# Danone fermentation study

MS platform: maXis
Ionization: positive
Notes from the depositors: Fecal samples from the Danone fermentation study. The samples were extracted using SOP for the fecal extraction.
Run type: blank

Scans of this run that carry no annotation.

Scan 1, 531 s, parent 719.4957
m/z  Relative (%)
81.0310  3
157.1222  6
158.9648  6
159.1266  2
184.8873  5
218.9199  3
252.8733  3
302.8217  3
337.0396  2
338.0441  3
403.8757  3
447.2291  2
713.4557  2
719.4962  100

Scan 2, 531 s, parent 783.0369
m/z  Relative (%)
87.0442  68
184.8841  13
203.1247  12
226.9466  23
710.4948  15
733.4856  13
733.9973  21
762.5089  91
763.0141  72
763.5210  34
764.5172  16
767.5237  14
779.5132  19
783.0402  100

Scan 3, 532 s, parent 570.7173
m/z  Relative (%)
90.9755  4
200.9489  3
216.9283  4
226.9527  5
273.1904  4
336.9368  3
358.7857  3
401.8174  5
439.0260  4
505.3232  3
513.0535  4
563.9657  4
568.5863  4
570.7181  100

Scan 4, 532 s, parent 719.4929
m/z  Relative (%)
115.0763  2
157.1228  2
158.9642  3
184.8902  2
215.1620  2
216.9249  2
226.9517  5
252.8800  4
362.9264  3
379.9098  2
548.0742  2
717.0190  4
717.5243  7
719.4930  100

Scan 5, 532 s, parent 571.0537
m/z  Relative (%)
90.9794  3
184.8876  4
186.1211  3
200.9459  3
215.1461  4
216.9213  3
226.9529  5
247.8274  5
267.1814  3
336.9219  4
366.1368  3
569.1509  3
569.3160  3
571.0544  100

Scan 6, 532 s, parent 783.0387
m/z  Relative (%)
87.0433  41
174.9522  11
184.8867  12
226.9546  29
351.7484  11
733.4913  16
739.5149  18
762.5112  84
763.0076  43
763.5068  25
779.5344  13
780.5112  14
780.5554  19
783.0372  100

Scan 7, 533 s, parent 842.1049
m/z  Relative (%)
81.0311  16
117.0923  19
175.1306  21
184.8865  15
200.9541  18
226.9499  68
252.8748  19
336.9337  15
407.2946  15
430.9166  15
566.8718  22
702.8896  18
786.5322  16
842.1080  100

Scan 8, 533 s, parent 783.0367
m/z  Relative (%)
87.0449  50
145.0849  11
158.9638  15
203.1272  13
226.9518  20
241.1086  9
258.1607  11
287.1862  10
762.5082  52
763.0234  48
763.5154  20
780.5158  11
781.0660  9
783.0335  100

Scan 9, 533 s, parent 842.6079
m/z  Relative (%)
90.9774  17
117.0890  16
158.9623  20
175.1349  20
226.9506  80
284.8141  25
302.7143  19
313.1993  18
487.3365  17
634.8872  20
701.4924  16
718.0157  17
841.0870  23
842.6053  100

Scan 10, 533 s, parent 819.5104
m/z  Relative (%)
226.9518  26
447.9077  8
762.5210  19
785.5155  100
785.9589  11
786.0189  79
786.5172  31
787.0186  14
815.0527  9
815.5657  79
816.0610  68
816.5689  35
817.0847  10
817.5609  18

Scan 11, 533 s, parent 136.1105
m/z  Relative (%)
120.0795  4
121.0885  4
134.0932  1
136.1116  100

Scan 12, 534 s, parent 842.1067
m/z  Relative (%)
117.0883  62
158.9648  22
184.8875  14
200.9491  22
226.9487  45
233.1704  23
273.1972  15
362.9256  14
634.8760  17
757.5281  14
787.6719  14
814.5474  13
838.5464  13
842.1023  100

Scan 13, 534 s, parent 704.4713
m/z  Relative (%)
81.0300  7
157.1211  6
158.9637  17
200.9509  5
226.9514  20
365.1330  6
430.9183  11
488.7676  5
514.8597  5
669.4296  7
681.4740  13
701.9921  8
702.5170  11
704.4671  100

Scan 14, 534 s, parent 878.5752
m/z  Relative (%)
216.9260  9
226.9484  30
243.9461  8
352.7978  18
446.7056  9
844.5820  100
845.0881  63
845.5922  47
846.0877  31
846.5935  17
847.1008  8
874.6025  12
874.8271  11
875.1038  10

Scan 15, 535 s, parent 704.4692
m/z  Relative (%)
81.0362  3
200.9516  4
226.9497  15
362.9230  9
365.1368  5
430.9102  7
431.9226  5
498.9048  6
566.8804  3
669.4368  3
681.4618  3
701.9950  11
702.4988  8
704.4722  100

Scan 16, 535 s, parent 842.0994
m/z  Relative (%)
117.0889  62
175.1292  26
184.8888  35
226.9512  73
302.2112  29
540.8978  19
566.8940  19
621.4142  21
737.5061  35
757.4904  19
816.5084  23
832.7585  21
840.5320  21
842.1056  100

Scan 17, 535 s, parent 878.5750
m/z  Relative (%)
158.9633  8
184.8850  11
200.9528  15
226.9532  24
842.8936  9
844.0859  14
844.1659  10
844.5808  100
845.0877  81
845.5771  49
846.0091  9
846.0920  33
846.5905  18
874.5996  12

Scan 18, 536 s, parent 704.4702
m/z  Relative (%)
99.0823  3
184.8866  4
206.1367  3
226.9513  11
337.1141  3
346.7849  3
362.9235  3
365.1352  3
430.8660  2
430.9103  10
681.9686  6
701.9955  13
702.4915  8
704.4673  100

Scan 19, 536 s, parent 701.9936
m/z  Relative (%)
90.9785  24
158.9645  28
226.9488  65
362.9251  29
365.0832  13
430.9037  22
675.4625  15
681.4679  36
681.9707  57
698.4553  61
698.9469  100
699.4720  69
699.9740  40
701.9919  31

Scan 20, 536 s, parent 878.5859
m/z  Relative (%)
158.9667  10
200.9518  7
226.9517  24
253.8768  6
294.9426  6
336.9343  8
843.5711  10
844.0594  13
844.5873  100
845.0872  83
845.5822  42
846.0709  10
846.5697  10
874.6025  7

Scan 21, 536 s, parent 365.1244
m/z  Relative (%)
90.9761  64
158.9660  41
162.9912  15
184.8864  32
198.9260  12
202.8606  9
210.8838  11
226.9496  100
243.0957  10
249.1258  17
252.8687  34
347.1719  16
363.1455  10
363.2382  27

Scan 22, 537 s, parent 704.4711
m/z  Relative (%)
157.1193  2
158.9639  3
177.1120  2
200.9491  3
206.1378  5
226.9523  8
235.1602  2
430.9113  6
498.9002  2
682.4741  4
701.9515  2
701.9957  6
702.4964  6
704.4706  100

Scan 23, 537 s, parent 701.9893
m/z  Relative (%)
90.9764  28
158.9643  25
226.9509  52
243.9315  11
362.9216  19
430.8970  20
675.4415  11
681.4561  11
698.4516  68
698.9608  100
699.4663  36
699.9781  25
700.4446  19
701.9817  36

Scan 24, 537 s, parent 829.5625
m/z  Relative (%)
87.0445  11
117.0893  19
158.9626  28
184.8875  30
226.9533  25
233.1819  15
244.1637  15
273.1877  14
284.8186  13
286.9109  12
352.8027  17
530.8353  16
806.5607  13
829.5602  100

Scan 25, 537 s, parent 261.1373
m/z  Relative (%)
90.9722  50
91.9808  40
121.9659  44
128.0619  34
179.1060  100
189.0860  42
195.0965  40
205.1259  34
245.1646  38

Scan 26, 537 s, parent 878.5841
m/z  Relative (%)
135.0039  10
184.8896  20
200.9495  13
226.9513  26
242.9388  9
346.7965  10
843.5866  12
844.0822  13
844.5836  100
845.0919  60
845.5871  46
846.0908  11
846.5964  9
874.6138  9

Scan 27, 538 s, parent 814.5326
m/z  Relative (%)
90.9741  6
184.8856  5
226.9484  31
337.0975  10
338.1072  5
547.8480  8
727.4744  8
791.5479  5
792.0370  8
811.5445  6
812.0587  5
812.5481  6
812.6276  7
814.5423  100

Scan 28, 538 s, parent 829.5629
m/z  Relative (%)
90.9770  14
158.9606  15
184.8920  11
226.9524  30
252.8771  9
420.7951  11
445.2657  9
447.7176  9
546.6608  11
763.8249  10
807.0671  14
826.5743  10
827.0762  13
829.5562  100

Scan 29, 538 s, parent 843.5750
m/z  Relative (%)
90.9771  9
117.0904  17
157.1037  6
175.1354  7
200.9506  7
226.9518  15
389.2567  7
502.5121  7
505.3493  6
756.5042  6
821.5657  7
841.4812  7
841.6022  15
843.5733  100

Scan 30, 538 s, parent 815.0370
m/z  Relative (%)
158.9596  4
184.8871  6
226.9505  6
762.5150  5
763.0271  6
785.5181  8
791.5236  7
792.0285  7
792.5427  4
812.0623  12
812.5561  12
813.0538  3
813.0825  3
815.0409  100

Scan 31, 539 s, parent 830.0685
m/z  Relative (%)
158.9640  36
175.1341  13
184.8866  18
215.1464  17
226.9483  34
284.8138  14
320.8619  10
352.7978  11
466.0614  10
776.5296  11
807.5532  14
826.5618  18
828.5570  98
830.0585  100

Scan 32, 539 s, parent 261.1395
m/z  Relative (%)
80.9491  81
107.9649  72
125.0343  100
147.0437  66
148.0878  50
177.0880  53
220.1669  62
227.1511  53
245.1511  72

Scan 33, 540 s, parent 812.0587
m/z  Relative (%)
87.0421  25
197.1160  11
203.1273  22
226.9491  20
315.1942  11
352.8109  11
763.0010  12
791.5316  61
792.0389  49
792.5267  23
793.0293  12
808.0364  17
808.5551  12
812.0634  100

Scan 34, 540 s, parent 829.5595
m/z  Relative (%)
90.9787  13
117.0935  14
158.9638  25
175.1290  15
184.8874  14
226.9509  26
352.8708  18
362.9225  12
488.8715  14
776.5184  12
793.0184  17
806.0480  12
826.0763  20
829.5563  100

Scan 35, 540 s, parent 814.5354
m/z  Relative (%)
87.0435  1
226.9505  1
261.1677  1
287.1807  1
337.1130  1
763.0123  2
785.5258  2
791.5306  6
792.0402  4
792.5399  2
812.0638  10
812.5651  8
812.8687  1
814.5377  100

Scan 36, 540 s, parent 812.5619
m/z  Relative (%)
87.0429  47
90.9792  21
145.0842  17
184.8875  36
226.1127  13
252.8736  15
258.1642  18
740.0261  14
768.5225  18
791.5300  100
792.0427  72
792.5342  25
793.0389  18
812.5624  81

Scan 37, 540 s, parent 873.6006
m/z  Relative (%)
90.9765  8
184.8889  7
216.9220  7
226.9515  24
430.9218  6
498.9030  5
559.5115  6
566.8832  7
821.0679  6
844.0756  8
844.5925  14
845.0846  6
870.6124  6
873.6080  100

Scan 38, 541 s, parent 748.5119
m/z  Relative (%)
99.0830  6
158.9601  8
183.7830  5
216.9226  9
226.8707  6
226.9496  10
268.8594  6
443.3175  6
447.8975  6
614.8569  6
745.5031  5
746.2065  6
746.5166  8
748.5162  100

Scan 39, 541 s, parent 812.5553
m/z  Relative (%)
87.0442  42
139.0681  9
158.9638  12
203.1242  17
226.9520  15
762.5162  20
763.0255  17
768.5317  13
791.4601  9
791.5344  100
792.0394  73
792.5399  35
809.5833  14
812.5645  78

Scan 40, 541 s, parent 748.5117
m/z  Relative (%)
90.9762  7
158.9632  5
175.1392  3
216.9266  4
226.9487  13
252.8813  4
270.9796  3
284.8172  6
287.1994  4
310.8392  4
541.9552  3
746.0444  6
746.5372  7
748.5176  100

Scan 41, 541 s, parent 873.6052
m/z  Relative (%)
90.9749  3
157.0981  2
158.9635  4
226.9496  16
272.1671  3
362.9208  6
430.9087  3
566.8823  5
786.0196  4
843.5696  4
844.5901  3
871.1151  7
871.6252  6
873.6031  100

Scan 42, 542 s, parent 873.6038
m/z  Relative (%)
158.9586  4
184.8909  2
226.9494  6
252.8739  2
498.8968  2
566.8865  2
634.8783  2
666.8141  2
844.5855  2
870.3779  2
871.1212  9
871.4685  2
871.6265  6
873.6024  100

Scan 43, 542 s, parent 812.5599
m/z  Relative (%)
87.0440  52
226.9482  19
258.1637  10
287.1797  12
355.2442  8
417.2535  10
762.5344  12
769.0205  13
791.5317  100
792.0336  87
792.5319  49
793.0306  15
793.5414  9
812.5573  76

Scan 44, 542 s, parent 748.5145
m/z  Relative (%)
87.0415  4
158.9666  5
216.9219  3
226.9453  4
270.9691  2
352.8959  3
437.1992  4
447.9027  3
677.4521  3
712.5020  3
727.9889  3
746.0248  7
746.5297  4
748.5168  100

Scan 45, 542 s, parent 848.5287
m/z  Relative (%)
200.9558  7
226.9505  23
791.5395  10
814.5309  72
815.0317  77
815.5334  37
816.0417  18
844.0577  8
844.5854  80
845.0819  100
845.5845  68
846.0795  43
846.5114  9
846.6014  7

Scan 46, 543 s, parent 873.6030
m/z  Relative (%)
158.9683  1
216.9214  2
226.9508  7
244.8893  1
362.9219  2
389.2503  1
430.9154  2
488.7747  2
559.5121  1
870.1177  2
870.5947  2
871.1298  6
871.6301  7
873.6042  100

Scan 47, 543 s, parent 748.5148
m/z  Relative (%)
184.8918  3
216.9226  3
226.9510  5
252.8759  2
264.1870  2
702.4855  2
723.8099  2
727.4965  3
736.8442  2
744.5668  2
744.8161  2
746.0290  6
746.5317  2
748.5132  100

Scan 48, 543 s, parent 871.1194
m/z  Relative (%)
117.0919  39
200.9519  24
226.9480  100
252.8595  24
430.9184  27
498.9039  30
532.8535  31
566.8970  33
735.4711  25
786.0572  24
811.3240  26
850.0880  24
868.5560  34
871.1306  85

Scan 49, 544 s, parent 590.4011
m/z  Relative (%)
81.0308  4
184.8876  5
216.9240  4
226.9471  7
252.8765  4
284.8181  2
352.8980  4
388.8469  2
571.0510  2
587.5430  4
588.3968  4
588.5495  4
588.8812  4
590.4006  100

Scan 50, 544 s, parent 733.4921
m/z  Relative (%)
90.9777  7
99.0807  7
157.1241  9
158.9656  15
184.8918  7
226.9517  35
362.9270  5
430.9159  21
698.4467  10
710.4901  12
729.4932  8
731.0189  6
731.5085  7
733.4911  100

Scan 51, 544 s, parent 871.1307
m/z  Relative (%)
117.0900  22
158.9626  41
226.9471  100
320.8637  20
430.9101  31
505.3269  18
768.6651  16
785.4989  19
787.5713  17
800.0778  20
858.3296  17
866.5967  25
866.7623  17
871.1257  67

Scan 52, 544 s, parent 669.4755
m/z  Relative (%)
87.0424  15
90.9761  33
158.9624  16
226.9509  100
284.8164  11
311.2936  11
362.9240  44
430.9133  25
501.0008  15
666.4335  12
667.0822  18
667.1352  23
667.4468  38
667.7914  16

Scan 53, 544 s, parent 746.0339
m/z  Relative (%)
101.0946  45
157.1217  75
158.9611  55
184.8878  96
226.9516  94
235.1646  45
281.0379  48
322.7268  45
582.7704  48
603.4341  73
668.6853  48
738.0428  46
742.4974  69
746.0417  100

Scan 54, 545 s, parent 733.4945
m/z  Relative (%)
90.9772  6
157.1200  3
158.9585  3
226.9533  16
235.1589  5
362.9260  7
430.9108  17
469.3136  3
710.4946  4
710.9902  4
730.4940  4
731.0128  9
731.5214  5
733.4899  100

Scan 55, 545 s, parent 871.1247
m/z  Relative (%)
117.0898  45
158.9619  17
226.9503  71
352.8072  17
362.9291  27
430.9201  23
445.2806  20
456.8338  18
566.8883  31
621.4409  23
795.5414  18
800.8819  20
868.4890  19
871.1138  100

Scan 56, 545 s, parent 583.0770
m/z  Relative (%)
80.9493  43
81.0318  72
117.0898  95
180.9306  43
216.9255  42
226.9523  100
235.2033  51
244.1593  47
267.1629  47
322.2021  42
331.7413  58
379.9189  52
580.0386  53
581.2749  63

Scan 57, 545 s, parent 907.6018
m/z  Relative (%)
184.8923  13
226.9513  69
227.9570  18
430.9176  24
872.5927  24
873.5322  11
873.6072  100
874.0542  19
874.1096  69
874.6135  53
875.1124  22
875.6072  25
897.7924  15
904.6103  13

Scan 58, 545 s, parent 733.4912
m/z  Relative (%)
157.1210  2
158.9640  4
177.1250  2
226.9514  10
235.1563  2
430.9115  8
681.9838  2
689.4564  2
710.4919  5
710.9993  2
711.5004  3
731.0084  9
731.5224  8
733.4918  100

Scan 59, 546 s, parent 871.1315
m/z  Relative (%)
117.0909  16
158.9625  41
175.1321  17
186.1268  16
226.9503  44
252.8755  17
362.9321  20
430.9067  37
566.8798  21
567.8963  24
719.4866  16
850.0872  16
868.5706  16
871.1238  100

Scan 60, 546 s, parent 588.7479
m/z  Relative (%)
80.9472  38
81.0313  72
184.8888  100
214.1371  53
215.1459  55
226.9463  67
247.8314  58
252.8792  49
284.8116  47
352.9074  48
545.3563  61
565.8926  51
583.5140  37
585.4615  37
